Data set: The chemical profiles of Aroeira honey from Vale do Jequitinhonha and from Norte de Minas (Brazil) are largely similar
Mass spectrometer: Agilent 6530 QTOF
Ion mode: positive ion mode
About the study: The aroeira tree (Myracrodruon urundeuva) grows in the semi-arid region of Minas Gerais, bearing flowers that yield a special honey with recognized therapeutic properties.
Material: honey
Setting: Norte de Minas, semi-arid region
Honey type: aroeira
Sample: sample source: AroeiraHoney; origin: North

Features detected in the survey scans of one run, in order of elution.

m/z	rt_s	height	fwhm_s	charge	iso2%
163.113	709	1.9e3	3	-	-
251.125	709	1.3e3	18	-	-
153.087	709	1.2e3	8	-	-
179.105	709	1.1e3	6	-	-
146.060	709	1.1e3	8	-	-
305.068	709	1.0e3	5	-	-
371.147	709	9.6e2	5	-	-
181.121	710	4.1e3	3	-	-
209.116	710	3.9e3	5	-	-
191.105	710	3.4e3	4	-	-
291.195	710	3.0e3	12	1	-
153.126	710	2.3e3	5	-	-
111.080	710	1.6e3	2	-	-
441.297	710	1.3e3	7	-	-
311.083	710	1.2e3	4	-	-
235.091	710	1.1e3	8	-	-
193.120	710	1.1e3	14	-	-
193.069	710	1.0e3	7	-	-
384.196	710	1.0e3	12	-	-
195.099	710	9.9e2	6	-	-
111.043	710	3.4e3	6	-	-
163.110	710	2.2e3	4	-	-
243.156	710	2.0e3	6	-	-
369.149	710	1.8e3	7	-	-
211.088	710	1.7e3	2	-	-
361.216	710	1.4e3	6	-	-
210.148	710	1.3e3	5	-	-
283.112	710	1.1e3	5	-	-
193.159	710	1.1e3	4	-	-
299.056	710	1.1e3	2	-	-
316.118	711	3.5e3	4	-	-
246.204	711	3.0e3	5	-	-
198.147	711	1.6e3	3	-	-
425.167	711	1.5e3	4	-	-
119.084	711	1.3e3	14	-	-
149.094	711	1.9e3	13	-	-
270.112	711	1.7e3	8	-	-
299.089	711	1.5e3	6	-	-
154.062	711	1.3e3	4	-	-
455.199	711	1.1e3	4	-	-
277.179	711	1.0e3	6	-	-
382.154	711	9.7e2	5	-	-
264.102	712	2.4e3	3	-	-
129.101	712	2.0e3	54	-	-
454.203	712	1.5e3	5	-	-
111.085	712	1.5e3	2	-	-
195.064	712	1.4e3	6	-	-
368.067	712	1.3e3	13	-	-
275.120	712	1.2e3	8	-	-
429.239	712	1.1e3	5	-	-
425.217	712	1.1e3	5	-	-
382.150	712	1.0e3	14	-	-
287.142	712	1.0e3	3	-	-
412.173	712	2.8e3	5	-	-
428.230	712	2.8e3	3	-	-
179.069	712	1.5e3	13	-	-
317.122	712	1.4e3	6	-	-
270.148	712	1.3e3	4	-	-
255.120	712	1.3e3	4	-	-
133.065	712	1.2e3	5	-	-
297.027	712	1.2e3	4	-	-
436.211	712	1.1e3	5	-	-
369.060	713	2.2e3	17	-	-
275.117	713	1.4e3	4	-	-
136.020	713	1.4e3	8	-	-
249.144	713	1.1e3	9	-	-
349.086	713	1.1e3	4	-	-
216.977	713	9.7e2	14	-	-
241.139	713	9.7e2	4	-	-
300.158	713	2.5e3	4	-	-
352.096	713	1.7e3	18	-	-
349.123	713	1.3e3	4	-	-
245.080	713	1.2e3	6	-	-
223.130	713	1.1e3	9	-	-
137.962	713	1.1e3	5	-	-
253.140	714	4.2e3	7	-	-
213.147	714	4.2e3	6	-	-
365.115	714	2.8e3	6	-	-
581.278	714	2.5e3	4	1	-
170.997	714	1.1e3	6	-	-
138.097	714	1.0e3	4	-	-
405.107	714	1.5e3	4	-	-
136.111	714	1.3e3	13	-	-
137.096	714	1.1e3	9	-	-
279.060	715	1.9e3	6	-	-
211.088	715	1.7e3	4	-	-
133.926	715	1.7e3	30	-	-
165.053	715	1.0e3	11	-	-
123.098	715	4.3e3	81	-	-
232.132	715	2.4e3	11	-	-
348.085	715	1.9e3	27	-	-
391.171	715	1.8e3	3	-	-
223.094	715	1.6e3	5	-	-
441.171	715	1.4e3	5	-	-
379.279	715	1.2e3	4	-	-
158.152	716	3.7e3	36	-	-
249.109	716	2.8e3	6	-	-
118.917	716	2.7e3	17	-	-
159.081	716	2.0e3	31	-	-
427.139	716	1.2e3	15	-	-
336.106	716	1.2e3	10	-	-
195.138	716	1.0e3	5	-	-
207.028	716	1.0e3	9	-	-
293.128	716	2.8e3	5	-	-
241.942	716	2.3e3	47	-	-
341.265	716	1.3e3	8	-	-
201.121	716	1.3e3	15	-	-
525.259	716	1.3e3	4	-	-
185.114	716	1.2e3	6	-	-
151.110	716	1.2e3	36	-	-
287.146	716	1.2e3	5	-	-
325.127	717	2.2e3	3	-	-
455.180	717	1.6e3	7	-	-
100.931	717	1.5e3	35	-	-
363.169	717	1.3e3	7	-	-
245.073	717	1.2e3	11	-	-
313.174	717	1.1e3	10	-	-
269.133	717	1.1e3	4	-	-
191.104	717	9.9e2	10	-	-
473.825	717	9.6e2	12	-	-
316.150	717	1.8e3	5	-	-
396.181	717	1.4e3	5	-	-
239.089	717	1.3e3	7	-	-
126.966	717	1.3e3	9	-	-
350.230	717	1.1e3	3	-	-
220.109	718	2.6e3	4	-	-
265.142	718	2.5e3	4	1	-
201.016	718	1.3e3	9	-	-
457.187	718	1.1e3	5	-	-
123.115	718	1.0e3	9	-	-
405.245	718	2.9e3	10	1	-
176.983	718	2.1e3	6	-	-
221.116	718	1.3e3	8	-	-
133.081	718	1.3e3	7	-	-
146.060	718	1.2e3	9	-	-
209.079	718	1.1e3	4	-	-
361.098	718	1.1e3	4	-	-
181.085	718	1.0e3	2	-	-
227.128	718	1.0e3	4	-	-
241.119	718	1.0e3	8	-	-
220.111	719	2.5e3	5	-	-
303.146	719	1.6e3	8	-	-
397.140	719	1.3e3	3	-	-
165.090	719	1.1e3	16	-	-
139.075	719	9.6e2	10	-	-
148.111	719	4.1e3	57	-	-
313.124	719	2.8e3	5	-	-
297.108	719	2.4e3	4	-	-
149.057	719	2.3e3	7	-	-
365.114	719	2.1e3	5	-	-
153.090	719	1.2e3	11	-	-
446.794	719	1.0e3	21	-	-
114.091	719	1.0e3	3	-	-
104.106	719	9.6e2	11	-	-
421.206	719	9.5e2	4	-	-
449.789	720	2.1e3	26	-	-
247.130	720	1.8e3	8	-	-
251.161	720	1.6e3	6	-	-
441.294	720	1.3e3	11	2	-
111.089	720	1.3e3	10	-	-
122.128	720	1.1e3	4	-	-
150.126	720	1.1e3	5	-	-
477.823	720	1.0e3	8	-	-
267.160	720	9.5e2	4	-	-
450.242	720	2.7e3	4	2	-
348.121	720	2.3e3	29	-	-
116.927	720	1.5e3	12	-	-
162.110	720	1.2e3	10	-	-
143.063	720	1.2e3	6	-	-
299.114	720	1.2e3	5	-	-
428.159	720	1.1e3	6	-	-
200.105	720	1.1e3	5	-	-
367.165	721	3.4e3	6	1	-
476.213	721	1.9e3	2	-	-
367.127	721	1.9e3	4	-	-
273.169	721	1.6e3	6	-	-
353.301	721	1.4e3	5	-	-
167.033	721	1.3e3	6	-	-
127.069	721	1.2e3	4	-	-
417.203	721	1.2e3	4	-	-
128.143	721	1.0e3	17	-	-
353.242	721	2.8e3	3	-	-
369.061	721	1.9e3	8	-	-
287.145	721	1.5e3	3	-	-
223.061	721	1.2e3	12	-	-
307.110	721	1.1e3	3	-	-
158.188	721	1.0e3	5	-	-
253.103	721	9.7e2	11	-	-
217.106	722	1.1e3	5	-	-
205.085	723	3.3e3	4	-	-
307.191	723	1.5e3	6	-	-
356.131	723	1.2e3	8	-	-
293.175	723	1.2e3	6	-	-
167.106	723	1.0e3	18	-	-
313.126	723	1.4e3	5	-	-
113.963	724	3.4e3	9	-	-
151.035	724	3.2e3	5	-	-
299.089	724	2.8e3	5	-	-
145.954	724	2.0e3	4	-	-
158.999	724	1.4e3	3	-	-
